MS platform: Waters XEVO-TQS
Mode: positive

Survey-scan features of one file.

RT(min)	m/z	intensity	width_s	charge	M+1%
11.08	85.333	1.4e7	205	-	-
11.08	147.326	1.1e7	26	-	-
11.10	718.396	1.3e7	131	-	-
11.10	114.153	1.1e7	10	-	-
11.10	632.095	1.1e7	20	-	-
11.10	284.557	1.1e7	24	-	-
11.10	718.204	1.1e7	31	-	-
11.10	109.222	1.0e7	15	-	-
11.10	214.823	1.0e7	9	-	-
11.10	79.698	9.6e6	6	-	-
11.11	779.536	1.7e7	260	-	-
11.11	150.336	1.4e7	28	-	-
11.11	122.222	1.1e7	8	-	-
11.11	150.592	1.1e7	15	-	-
11.11	224.749	1.0e7	5	-	-
11.11	157.637	9.9e6	20	-	-
11.13	177.169	1.2e7	15	-	-
11.13	171.149	1.1e7	7	-	-
11.15	215.207	1.0e7	17	-	-
11.15	171.085	1.0e7	12	-	-
11.15	542.590	9.7e6	12	-	-
11.16	779.280	1.9e7	267	-	-
11.16	206.306	1.3e7	27	-	-
11.16	276.681	1.2e7	6	-	-
11.16	284.109	1.2e7	17	-	-
11.16	214.887	1.1e7	7	-	-
11.16	171.213	1.1e7	9	-	-
11.16	542.078	1.0e7	6	-	-
11.16	326.690	1.0e7	13	-	-
11.18	779.152	1.9e7	278	-	-
11.18	779.472	1.8e7	275	-	-
11.18	144.573	1.3e7	32	-	-
11.18	84.693	1.3e7	18	-	-
11.18	117.675	1.2e7	4	-	-
11.18	106.212	1.2e7	9	-	-
11.18	293.585	1.1e7	6	-	-
11.18	80.594	1.0e7	10	-	-
11.18	109.158	1.0e7	8	-	-
11.18	114.217	9.8e6	14	-	-
11.20	176.913	1.2e7	52	-	-
